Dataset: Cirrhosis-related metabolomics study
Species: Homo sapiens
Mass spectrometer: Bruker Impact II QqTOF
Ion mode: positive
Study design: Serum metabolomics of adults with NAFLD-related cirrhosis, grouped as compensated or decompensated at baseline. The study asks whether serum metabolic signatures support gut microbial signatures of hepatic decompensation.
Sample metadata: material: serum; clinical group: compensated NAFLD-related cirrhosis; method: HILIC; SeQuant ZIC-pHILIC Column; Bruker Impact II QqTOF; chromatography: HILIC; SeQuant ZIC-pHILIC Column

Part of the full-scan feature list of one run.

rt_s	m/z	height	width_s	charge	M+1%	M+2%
462	148.066	9.0e2	39	-	-	-
462	417.247	4.9e2	22	-	-	-
462	809.587	3.9e2	14	-	-	-
463	152.037	1.7e3	22	-	-	-
463	810.606	9.9e2	42	-	-	-
463	291.077	8.3e2	14	-	-	-
463	480.355	6.4e2	30	-	-	-
463	120.070	4.9e2	34	-	-	-
463	583.261	4.6e2	27	-	-	-
466	224.134	5.6e2	8	-	-	-
466	599.259	4.5e2	17	-	-	-
467	168.074	6.9e2	29	-	-	-
467	104.075	6.5e2	26	-	-	-
467	86.100	5.3e2	34	-	-	-
467	730.603	4.5e2	16	-	-	-
470	153.027	1.4e3	25	-	-	-
470	114.060	9.7e2	10	-	-	-
470	120.085	7.2e2	18	-	-	-
470	454.300	6.1e2	49	-	-	-
470	807.585	4.5e2	28	-	-	-
473	132.107	1.7e3	31	-	-	-
473	450.329	9.1e2	60	-	-	-
473	413.150	8.5e2	11	-	-	-
473	128.075	5.6e2	18	-	-	-
473	311.209	4.5e2	44	-	-	-
475	788.612	7.6e2	18	-	-	-
477	202.162	1.7e3	14	-	-	-
478	123.070	1.5e3	11	-	-	-
480	435.261	1.0e3	30	-	-	-
480	808.601	5.3e2	25	-	-	-
481	172.066	6.5e2	11	-	-	-
484	201.118	7.2e2	31	-	-	-
484	380.264	7.2e2	129	-	-	-
484	189.094	1.1e3	16	-	-	-
486	378.268	2.2e3	7	-	-	-
486	613.428	8.7e2	13	-	-	-
488	118.078	2.4e3	10	-	-	-
488	176.145	1.8e3	13	-	-	-
488	465.243	1.5e3	19	-	-	-
491	132.107	1.8e3	14	-	-	-
491	186.082	7.8e2	13	-	-	-
491	191.061	4.4e2	10	-	-	-
491	140.074	2.0e3	13	-	-	-
491	204.093	1.7e3	12	-	-	-
491	182.108	1.2e3	9	-	-	-
491	222.105	4.4e2	9	-	-	-
494	435.257	7.2e2	32	-	-	-
497	209.061	2.1e3	10	-	-	-
497	155.051	8.9e2	10	-	-	-
497	544.348	4.9e2	14	-	-	-
498	72.084	1.1e3	13	-	-	-
498	102.059	7.3e2	10	-	-	-
501	84.085	1.3e3	15	-	-	-
501	526.385	5.6e2	11	-	-	-
505	788.623	5.9e2	14	-	-	-
507	103.055	8.7e2	7	-	-	-
507	186.093	5.2e2	7	-	-	-
507	294.162	7.2e2	53	-	-	-
509	186.118	5.1e2	16	-	-	-
510	225.115	9.4e2	8	-	-	-
510	437.274	5.3e2	12	-	-	-
511	196.114	1.8e3	22	-	-	-
511	105.034	5.6e2	16	-	-	-
511	494.331	4.9e2	21	-	-	-
512	261.151	2.2e3	13	-	-	-
512	295.137	1.3e3	13	-	-	-
512	428.283	8.6e2	13	-	-	-
512	208.088	7.0e2	13	-	-	-
517	513.743	1.8e3	20	2	88	-
517	148.102	1.5e3	15	-	-	-
517	290.095	6.1e2	25	-	-	-
518	806.569	5.2e2	15	-	-	-
521	651.308	1.2e3	41	-	-	-
521	114.133	5.9e2	23	-	-	-
521	125.076	4.3e2	28	-	-	-
524	100.080	1.6e3	12	-	-	-
524	135.070	8.8e2	12	-	-	-
524	205.088	6.8e2	21	-	-	-
524	110.065	6.4e2	12	-	-	-
526	388.143	2.0e3	18	-	-	-
526	156.083	1.4e3	18	-	-	-
529	311.209	7.7e2	18	-	-	-
532	130.055	1.4e3	21	-	-	-
532	228.202	9.0e2	21	-	-	-
535	162.118	2.2e3	15	-	-	-
535	280.146	9.2e2	12	-	-	-
535	526.387	4.1e2	27	-	-	-
538	864.371	1.9e3	9	-	-	-
538	863.882	1.6e3	9	-	-	-
538	148.082	7.6e2	18	-	-	-
541	921.444	1.0e3	15	-	-	-
541	705.597	1.0e3	33	-	-	-
544	812.620	1.0e3	33	-	-	-
550	781.334	1.9e3	21	2	85	-
550	484.190	1.9e3	12	-	-	-
550	525.750	1.9e3	15	-	-	-
550	221.098	1.1e3	18	-	-	-
550	204.105	8.3e2	12	-	-	-
550	790.346	7.5e2	30	-	-	-
553	271.082	2.2e3	18	-	-	-
553	200.135	1.7e3	15	-	-	-
553	222.104	7.8e2	35	-	-	-
553	789.624	7.1e2	18	-	-	-
553	312.116	7.0e2	21	-	-	-
556	499.215	1.7e3	15	-	-	-
556	772.856	1.3e3	12	-	-	-
556	806.580	1.2e3	24	1	47	-
556	77.009	8.4e2	12	-	-	-
556	809.591	6.9e2	33	-	-	-
556	813.693	6.8e2	21	-	-	-
556	834.609	5.1e2	21	-	-	-
559	500.223	2.5e3	15	-	-	-
559	279.107	1.3e3	15	-	-	-
559	812.628	1.2e3	47	1	82	-
559	657.341	1.1e3	12	-	-	-
559	228.201	9.8e2	21	-	-	-
559	731.613	9.7e2	45	1	56	-
559	811.676	6.7e2	24	-	-	-
559	772.591	6.4e2	30	-	-	-
559	703.299	5.5e2	12	-	-	-
562	628.274	2.0e3	25	2	60	-
562	810.610	1.9e3	39	1	62	-
562	732.563	1.2e3	45	-	-	-
562	663.325	1.2e3	12	-	-	-
562	756.564	1.0e3	21	1	66	-
562	734.576	9.0e2	21	-	-	-
562	597.777	7.9e2	15	-	-	-
565	225.097	1.6e3	15	-	-	-
565	229.125	1.6e3	18	-	-	-
565	426.365	1.3e3	30	1	41	-
565	702.569	1.2e3	27	-	-	-
565	424.350	1.2e3	42	-	-	-
565	768.601	6.1e2	15	-	-	-
568	400.349	1.8e3	12	-	-	-
571	241.162	2.6e3	9	-	-	-
571	156.083	1.8e3	12	-	-	-
574	284.339	2.4e3	9	-	-	-
574	671.792	2.0e3	21	2	69	-
574	144.071	1.5e3	21	-	-	-
574	143.123	1.5e3	21	-	-	-
574	181.077	1.3e3	45	-	-	-
574	115.044	9.0e2	45	-	-	-
578	81.037	9.6e2	39	-	-	-
578	128.046	7.2e2	27	-	-	-
581	86.064	8.3e2	17	-	-	-
583	217.135	1.1e3	14	-	-	-
583	300.283	1.0e3	32	2	53	-
583	784.588	9.9e2	32	-	-	-
586	372.127	2.4e3	12	-	-	-
586	88.043	2.2e3	14	-	-	-
586	205.089	1.7e3	21	-	-	-
586	282.094	1.3e3	14	-	-	-
589	169.091	2.3e3	12	-	-	-
589	126.107	2.3e3	14	-	-	-
589	109.033	2.2e3	30	-	-	-
589	189.130	1.9e3	12	-	-	-
589	91.043	1.0e3	24	-	-	-
592	103.043	2.0e3	15	-	-	-
592	99.049	1.7e3	18	-	-	-
592	69.037	1.1e3	33	-	-	-
592	138.080	6.7e2	12	-	-	-
595	117.059	2.3e3	21	-	-	-
595	768.859	1.1e3	18	2	98	-
595	213.119	8.7e2	35	-	-	-
595	744.835	8.0e2	15	-	-	-
601	384.128	1.5e3	15	-	-	-
601	134.122	1.3e3	12	-	-	-
601	219.033	1.0e3	23	-	-	-
604	131.123	1.6e3	12	-	-	-
604	159.056	1.1e3	18	-	-	-
604	699.291	8.7e2	24	-	-	-
604	169.151	5.6e2	24	-	-	-
607	151.053	1.1e3	9	-	-	-
607	170.067	1.0e3	12	-	-	-
607	123.060	6.0e2	18	-	-	-
607	157.175	5.4e2	29	-	-	-
610	141.045	7.6e2	32	-	-	-
612	815.862	5.3e2	12	-	-	-
613	185.038	6.2e2	15	-	-	-
616	225.060	6.7e2	9	-	-	-
619	446.062	2.6e3	20	1	46	62
619	790.584	2.5e3	12	-	-	-
619	444.064	2.4e3	18	-	-	-
619	740.576	2.3e3	15	-	-	-
619	113.112	2.2e3	18	-	-	-
619	707.085	2.1e3	20	-	-	-
619	554.066	2.0e3	20	-	-	-
619	738.579	2.0e3	18	-	-	-
619	821.077	2.0e3	15	1	75	-
619	741.575	1.9e3	18	1	70	53
619	489.566	1.8e3	27	3	47	-
619	611.064	1.8e3	18	-	-	-
619	654.082	1.5e3	20	-	-	-
619	909.418	1.4e3	12	-	-	-
619	543.584	1.4e3	29	-	-	-
619	495.072	1.4e3	15	-	-	-
619	818.083	1.3e3	12	-	-	-
619	908.753	1.2e3	18	-	-	-
619	789.581	1.2e3	18	-	-	-
619	543.252	1.2e3	18	3	110	-
